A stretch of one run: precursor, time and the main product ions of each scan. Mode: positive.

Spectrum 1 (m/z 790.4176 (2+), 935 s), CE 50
| m/z | rel. int. |
|---|---|
| 228.4173 | 999 |
| 241.4502 | 54 |
| 506.3936 | 50 |
| 718.3457 | 51 |
| 790.4240 | 120 |

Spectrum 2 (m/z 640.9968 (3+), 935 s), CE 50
| m/z | rel. int. |
|---|---|
| 165.8202 | 226 |
| 173.1319 | 239 |
| 228.4029 | 999 |
| 228.4350 | 705 |
| 282.9925 | 218 |
| 1020.9292 | 244 |
| 1307.1826 | 263 |
| 1458.6392 | 278 |

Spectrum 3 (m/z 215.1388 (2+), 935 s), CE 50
| m/z | rel. int. |
|---|---|
| 60.0554 | 38 |
| 70.0650 | 999 |
| 72.0805 | 39 |
| 116.0708 | 22 |
| 215.1390 | 32 |
| 228.4177 | 71 |

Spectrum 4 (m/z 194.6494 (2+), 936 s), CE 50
| m/z | rel. int. |
|---|---|
| 69.0697 | 59 |
| 73.3178 | 36 |
| 84.0807 | 465 |
| 86.0964 | 108 |
| 105.2383 | 38 |
| 224.5934 | 37 |
| 228.4173 | 999 |
| 276.3442 | 46 |
| 305.3485 | 40 |

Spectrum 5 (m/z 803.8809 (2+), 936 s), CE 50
| m/z | rel. int. |
|---|---|
| 153.8190 | 324 |
| 156.3286 | 349 |
| 162.9257 | 317 |
| 165.1874 | 327 |
| 228.4122 | 680 |
| 235.9824 | 289 |
| 580.7620 | 385 |
| 803.8788 | 999 |
| 925.5944 | 348 |
| 1118.9170 | 369 |

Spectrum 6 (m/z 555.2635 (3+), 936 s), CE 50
| m/z | rel. int. |
|---|---|
| 165.7305 | 455 |
| 181.3822 | 486 |
| 228.4058 | 999 |
| 228.4342 | 993 |
| 433.5731 | 508 |
| 786.0973 | 603 |
| 1366.4657 | 649 |
| 1438.0599 | 516 |

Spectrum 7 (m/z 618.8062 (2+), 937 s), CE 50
| m/z | rel. int. |
|---|---|
| 159.1156 | 193 |
| 197.1029 | 382 |
| 228.4028 | 492 |
| 228.4322 | 388 |
| 362.5623 | 221 |
| 618.8040 | 999 |
| 736.1804 | 229 |

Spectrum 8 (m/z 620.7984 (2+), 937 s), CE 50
| m/z | rel. int. |
|---|---|
| 138.0707 | 366 |
| 138.6884 | 456 |
| 156.1604 | 368 |
| 228.3186 | 363 |
| 228.3876 | 693 |
| 228.4025 | 999 |
| 228.4377 | 733 |
| 228.4594 | 585 |
| 991.8036 | 429 |

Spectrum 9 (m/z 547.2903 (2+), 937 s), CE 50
| m/z | rel. int. |
|---|---|
| 114.8676 | 127 |
| 118.9564 | 127 |
| 123.3379 | 136 |
| 129.1024 | 338 |
| 152.0824 | 124 |
| 155.0817 | 181 |
| 228.4171 | 999 |
| 285.3570 | 136 |
| 419.9471 | 166 |
| 514.1165 | 128 |
| 529.0078 | 118 |
| 581.3129 | 207 |
| 609.3113 | 520 |
| 728.8340 | 159 |
| 848.4403 | 172 |
| 905.8337 | 170 |
| 984.0742 | 167 |

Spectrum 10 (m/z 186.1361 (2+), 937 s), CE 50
| m/z | rel. int. |
|---|---|
| 54.2335 | 27 |
| 56.0493 | 44 |
| 58.4314 | 23 |
| 69.0700 | 74 |
| 81.0624 | 26 |
| 84.0807 | 999 |
| 86.0963 | 123 |
| 86.8393 | 24 |
| 88.0393 | 32 |
| 94.2811 | 25 |
| 111.2214 | 29 |
| 129.1024 | 48 |
| 140.1439 | 27 |
| 143.8645 | 28 |
| 182.8684 | 24 |
| 223.8196 | 24 |
| 225.0585 | 25 |
| 228.4175 | 447 |

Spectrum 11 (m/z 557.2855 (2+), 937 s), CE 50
| m/z | rel. int. |
|---|---|
| 126.6124 | 175 |
| 129.1022 | 480 |
| 144.2823 | 164 |
| 187.1076 | 305 |
| 228.3995 | 584 |
| 228.4311 | 999 |
| 284.9380 | 259 |
| 431.8941 | 184 |
| 870.2439 | 201 |

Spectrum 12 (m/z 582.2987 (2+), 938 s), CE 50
| m/z | rel. int. |
|---|---|
| 127.0870 | 222 |
| 131.0814 | 57 |
| 138.0667 | 70 |
| 140.0821 | 59 |
| 143.0813 | 241 |
| 155.0817 | 199 |
| 158.0930 | 95 |
| 171.0761 | 345 |
| 175.1198 | 169 |
| 197.1031 | 388 |
| 214.1308 | 107 |
| 228.1343 | 81 |
| 228.4093 | 172 |
| 268.1323 | 80 |
| 384.1974 | 67 |
| 390.7046 | 172 |
| 453.2460 | 62 |
| 475.7397 | 71 |
| 496.2530 | 58 |
| 513.2764 | 70 |
| 545.2741 | 75 |
| 573.2871 | 62 |
| 582.2999 | 999 |
| 623.3230 | 60 |
| 651.3247 | 87 |
| 683.3480 | 204 |
| 950.4741 | 244 |
| 961.4988 | 82 |

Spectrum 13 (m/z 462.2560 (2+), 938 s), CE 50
| m/z | rel. int. |
|---|---|
| 146.0756 | 480 |
| 150.1330 | 544 |
| 228.4279 | 999 |
| 455.2370 | 618 |
| 873.1415 | 555 |

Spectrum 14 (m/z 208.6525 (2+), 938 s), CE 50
| m/z | rel. int. |
|---|---|
| 52.2248 | 190 |
| 70.0649 | 999 |
| 84.0445 | 329 |
| 84.0809 | 610 |
| 96.8123 | 176 |
| 106.0189 | 184 |
| 143.0188 | 190 |
| 147.3589 | 197 |
| 152.8186 | 204 |
| 193.6602 | 182 |
| 210.6266 | 185 |
| 228.4000 | 718 |
| 228.4324 | 840 |
| 239.9371 | 185 |

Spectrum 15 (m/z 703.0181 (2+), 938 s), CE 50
| m/z | rel. int. |
|---|---|
| 228.4171 | 999 |
| 524.2090 | 110 |
| 704.8475 | 566 |
| 705.3503 | 153 |

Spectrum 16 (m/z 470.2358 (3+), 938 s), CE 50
| m/z | rel. int. |
|---|---|
| 228.4087 | 999 |
| 228.4389 | 293 |
| 309.6088 | 171 |
| 572.9557 | 213 |
| 597.8058 | 389 |
| 1382.5065 | 166 |

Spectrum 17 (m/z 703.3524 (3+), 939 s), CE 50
| m/z | rel. int. |
|---|---|
| 228.4050 | 999 |
| 228.4360 | 665 |
| 497.8603 | 322 |
| 655.2040 | 316 |
| 703.3518 | 952 |
| 780.8938 | 399 |
| 1107.2034 | 376 |

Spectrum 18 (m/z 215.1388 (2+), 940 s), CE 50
| m/z | rel. int. |
|---|---|
| 70.0651 | 999 |
| 72.0808 | 25 |
| 215.1392 | 37 |
| 228.4259 | 49 |

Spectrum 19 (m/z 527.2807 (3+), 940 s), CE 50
| m/z | rel. int. |
|---|---|
| 213.9388 | 138 |
| 228.4175 | 999 |
| 634.5522 | 152 |
| 654.8423 | 396 |

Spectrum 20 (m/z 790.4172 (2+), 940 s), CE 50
| m/z | rel. int. |
|---|---|
| 228.4225 | 999 |
| 488.9299 | 320 |
| 562.8060 | 396 |
| 790.4202 | 670 |

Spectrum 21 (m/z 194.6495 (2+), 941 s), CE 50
| m/z | rel. int. |
|---|---|
| 56.0494 | 25 |
| 69.0699 | 82 |
| 84.0807 | 999 |
| 86.0963 | 165 |
| 129.1024 | 76 |
| 228.4313 | 20 |

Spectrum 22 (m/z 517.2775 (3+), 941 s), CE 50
| m/z | rel. int. |
|---|---|
| 161.4561 | 183 |
| 222.6079 | 203 |
| 228.4001 | 725 |
| 228.4324 | 999 |
| 850.1382 | 201 |

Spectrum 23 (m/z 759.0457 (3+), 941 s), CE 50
| m/z | rel. int. |
|---|---|
| 228.4176 | 999 |
| 334.9086 | 131 |
| 348.9153 | 151 |
| 813.9315 | 180 |

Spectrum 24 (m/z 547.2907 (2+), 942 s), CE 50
| m/z | rel. int. |
|---|---|
| 114.6699 | 56 |
| 122.6345 | 54 |
| 228.4106 | 999 |
| 228.4420 | 127 |
| 310.1900 | 61 |
| 609.3050 | 136 |
| 722.1879 | 62 |
| 758.8873 | 68 |
| 840.3622 | 64 |

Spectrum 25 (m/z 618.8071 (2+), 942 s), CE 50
| m/z | rel. int. |
|---|---|
| 228.4171 | 999 |
| 244.1282 | 138 |
| 262.9688 | 126 |
| 267.9265 | 120 |
| 554.7795 | 184 |
| 618.8094 | 673 |

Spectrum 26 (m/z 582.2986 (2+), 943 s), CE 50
| m/z | rel. int. |
|---|---|
| 127.0866 | 222 |
| 131.0816 | 46 |
| 138.0540 | 51 |
| 138.0667 | 66 |
| 143.0815 | 210 |
| 155.0817 | 135 |
| 158.0921 | 79 |
| 171.0771 | 229 |
| 175.1196 | 128 |
| 180.0774 | 50 |
| 197.1034 | 379 |
| 214.1300 | 114 |
| 228.4037 | 121 |
| 228.4341 | 81 |
| 356.2021 | 63 |
| 384.1919 | 49 |
| 390.7037 | 151 |
| 391.2021 | 57 |
| 496.2547 | 53 |
| 582.2996 | 999 |
| 623.3258 | 70 |
| 651.3207 | 137 |
| 683.3438 | 180 |
| 720.3972 | 44 |
| 837.4079 | 56 |
| 950.4681 | 251 |
| 951.4852 | 52 |
| 961.4867 | 62 |

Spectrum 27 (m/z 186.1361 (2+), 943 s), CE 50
| m/z | rel. int. |
|---|---|
| 56.0493 | 31 |
| 69.0698 | 63 |
| 84.0807 | 999 |
| 85.0839 | 21 |
| 86.0963 | 128 |
| 129.1021 | 47 |

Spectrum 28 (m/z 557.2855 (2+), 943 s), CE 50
| m/z | rel. int. |
|---|---|
| 115.9365 | 127 |
| 129.1015 | 204 |
| 141.2009 | 137 |
| 176.1187 | 126 |
| 184.1817 | 135 |
| 228.4081 | 999 |
| 228.4394 | 315 |
| 342.1855 | 136 |
| 660.6529 | 134 |
| 756.4007 | 152 |

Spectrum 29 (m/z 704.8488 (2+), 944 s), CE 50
| m/z | rel. int. |
|---|---|
| 187.1087 | 202 |
| 228.4209 | 617 |
| 267.3039 | 145 |
| 297.4241 | 147 |
| 467.8814 | 143 |
| 502.1407 | 162 |
| 573.3920 | 156 |
| 669.3201 | 169 |
| 704.8483 | 999 |
| 1061.1753 | 160 |

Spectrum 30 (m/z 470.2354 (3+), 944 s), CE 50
| m/z | rel. int. |
|---|---|
| 148.1620 | 79 |
| 158.0202 | 74 |
| 159.2727 | 71 |
| 228.4120 | 999 |
| 391.9931 | 85 |
| 597.7979 | 120 |
| 832.2904 | 87 |
| 1093.5958 | 86 |

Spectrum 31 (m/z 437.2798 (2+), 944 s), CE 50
| m/z | rel. int. |
|---|---|
| 94.8194 | 128 |
| 129.1024 | 263 |
| 228.4223 | 999 |

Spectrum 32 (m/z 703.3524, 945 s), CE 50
| m/z | rel. int. |
|---|---|
| 86.0598 | 456 |
| 115.3279 | 361 |
| 138.2911 | 356 |
| 228.3973 | 761 |
| 228.4265 | 999 |
| 360.5764 | 463 |
| 424.7482 | 385 |

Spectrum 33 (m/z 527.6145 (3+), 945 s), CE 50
| m/z | rel. int. |
|---|---|
| 228.4230 | 999 |
| 244.7443 | 117 |
| 370.7678 | 115 |
| 449.4040 | 110 |
| 610.0378 | 138 |

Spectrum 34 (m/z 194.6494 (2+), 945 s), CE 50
| m/z | rel. int. |
|---|---|
| 56.0494 | 30 |
| 67.0541 | 24 |
| 69.0698 | 70 |
| 84.0806 | 999 |
| 86.0963 | 167 |
| 129.1020 | 65 |
| 228.4204 | 24 |

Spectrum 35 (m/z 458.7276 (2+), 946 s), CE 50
| m/z | rel. int. |
|---|---|
| 107.5892 | 116 |
| 116.1439 | 122 |
| 117.7820 | 109 |
| 126.1643 | 130 |
| 129.1020 | 333 |
| 175.1196 | 177 |
| 220.0500 | 120 |
| 228.4172 | 999 |
| 242.3616 | 111 |
| 243.2749 | 111 |
| 375.2305 | 112 |
| 432.2218 | 151 |

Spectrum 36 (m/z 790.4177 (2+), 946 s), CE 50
| m/z | rel. int. |
|---|---|
| 152.5643 | 159 |
| 163.3617 | 127 |
| 228.3687 | 259 |
| 228.4215 | 999 |
| 228.4850 | 207 |
| 313.2361 | 140 |

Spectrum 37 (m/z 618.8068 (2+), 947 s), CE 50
| m/z | rel. int. |
|---|---|
| 228.4297 | 999 |
| 618.8104 | 625 |

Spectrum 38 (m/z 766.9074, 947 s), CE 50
| m/z | rel. int. |
|---|---|
| 108.7001 | 144 |
| 130.1093 | 142 |
| 145.6166 | 140 |
| 228.4174 | 999 |
| 334.1131 | 146 |
| 587.2153 | 136 |

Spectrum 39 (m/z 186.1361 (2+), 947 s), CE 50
| m/z | rel. int. |
|---|---|
| 56.0494 | 38 |
| 69.0698 | 76 |
| 84.0806 | 999 |
| 86.0964 | 116 |
| 129.1021 | 44 |
| 228.4234 | 104 |

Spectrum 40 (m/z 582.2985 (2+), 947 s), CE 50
| m/z | rel. int. |
|---|---|
| 127.0868 | 209 |
| 131.0806 | 77 |
| 143.0819 | 268 |
| 155.0823 | 101 |
| 158.0917 | 97 |
| 171.0763 | 374 |
| 175.1189 | 174 |
| 197.1030 | 526 |
| 211.1085 | 98 |
| 214.1299 | 160 |
| 228.4024 | 487 |
| 228.4343 | 410 |
| 384.2029 | 77 |
| 390.7018 | 176 |
| 443.9847 | 69 |
| 582.2986 | 999 |
| 623.3218 | 105 |
| 651.3204 | 224 |
| 683.3474 | 236 |
| 950.4720 | 293 |
| 961.4984 | 93 |

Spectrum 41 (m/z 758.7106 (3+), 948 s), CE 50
| m/z | rel. int. |
|---|---|
| 195.6375 | 240 |
| 228.4046 | 999 |
| 228.4351 | 616 |
| 432.6409 | 229 |
| 513.6431 | 423 |
| 656.8353 | 280 |
| 959.9543 | 306 |
| 1737.4777 | 296 |

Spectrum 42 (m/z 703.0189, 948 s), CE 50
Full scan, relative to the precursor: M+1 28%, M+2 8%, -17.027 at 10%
| m/z | rel. int. |
|---|---|
| 86.7263 | 196 |
| 153.9517 | 183 |
| 228.3880 | 626 |
| 228.4081 | 999 |
| 228.4634 | 372 |
| 388.9795 | 240 |
| 655.4641 | 212 |

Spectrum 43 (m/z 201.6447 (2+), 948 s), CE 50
| m/z | rel. int. |
|---|---|
| 55.0538 | 69 |
| 56.0496 | 68 |
| 67.0544 | 76 |
| 70.0650 | 463 |
| 72.0808 | 243 |
| 83.8287 | 57 |
| 84.0807 | 999 |
| 111.1868 | 50 |
| 112.0870 | 172 |
| 157.1088 | 78 |
| 198.6250 | 51 |
| 228.1825 | 87 |
| 228.4034 | 90 |
| 228.4321 | 85 |
| 274.1870 | 61 |

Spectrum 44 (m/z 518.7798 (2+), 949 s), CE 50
| m/z | rel. int. |
|---|---|
| 228.4051 | 999 |
| 228.4361 | 442 |
| 253.0617 | 200 |
| 372.6104 | 196 |
| 462.2374 | 215 |
| 552.2832 | 439 |

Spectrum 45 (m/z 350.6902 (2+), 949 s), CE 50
| m/z | rel. int. |
|---|---|
| 84.0811 | 634 |
| 93.8241 | 486 |
| 131.7366 | 424 |
| 169.1080 | 372 |
| 228.4020 | 923 |
| 228.4317 | 999 |
| 460.5713 | 416 |
| 534.7970 | 395 |
| 592.6177 | 376 |

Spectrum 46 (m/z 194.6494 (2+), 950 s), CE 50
| m/z | rel. int. |
|---|---|
| 56.0496 | 28 |
| 67.0544 | 34 |
| 69.0695 | 48 |
| 70.0651 | 36 |
| 84.0807 | 999 |
| 86.0965 | 168 |
| 88.3595 | 23 |
| 95.2422 | 28 |
| 129.1023 | 57 |
| 173.2697 | 23 |
| 175.4047 | 25 |
| 184.7919 | 23 |
| 190.9517 | 25 |
| 228.4072 | 58 |
| 228.4331 | 28 |
| 248.8181 | 24 |
| 260.1948 | 24 |

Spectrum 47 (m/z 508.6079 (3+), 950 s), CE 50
| m/z | rel. int. |
|---|---|
| 188.7535 | 43 |
| 200.1024 | 44 |
| 228.3915 | 106 |
| 228.4231 | 999 |
| 531.5792 | 47 |
| 718.2124 | 50 |

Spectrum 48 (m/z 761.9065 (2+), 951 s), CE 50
| m/z | rel. int. |
|---|---|
| 228.4168 | 999 |
| 490.8152 | 139 |
| 761.9124 | 180 |
| 837.6901 | 130 |

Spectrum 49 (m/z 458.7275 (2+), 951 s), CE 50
| m/z | rel. int. |
|---|---|
| 102.0555 | 278 |
| 129.1021 | 653 |
| 140.4933 | 230 |
| 141.0664 | 269 |
| 228.4035 | 999 |
| 228.4348 | 662 |
| 233.0031 | 229 |
| 242.4794 | 248 |
| 365.6965 | 357 |

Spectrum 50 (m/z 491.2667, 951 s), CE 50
| m/z | rel. int. |
|---|---|
| 70.0651 | 999 |
| 73.0869 | 336 |
| 84.0809 | 947 |
| 86.0601 | 490 |
| 129.1023 | 768 |
| 199.9816 | 353 |
| 464.7655 | 349 |

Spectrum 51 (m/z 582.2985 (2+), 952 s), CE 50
| m/z | rel. int. |
|---|---|
| 127.0868 | 344 |
| 171.0768 | 266 |
| 214.1295 | 239 |
| 228.4009 | 942 |
| 228.4332 | 999 |
| 332.2604 | 168 |
| 582.2996 | 714 |
| 683.3570 | 221 |
| 950.4767 | 261 |
| 981.6851 | 202 |

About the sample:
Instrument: Thermo Orbitrap Exploris 240
Run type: pooled QC
Sample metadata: material: Bacterial cells
Title: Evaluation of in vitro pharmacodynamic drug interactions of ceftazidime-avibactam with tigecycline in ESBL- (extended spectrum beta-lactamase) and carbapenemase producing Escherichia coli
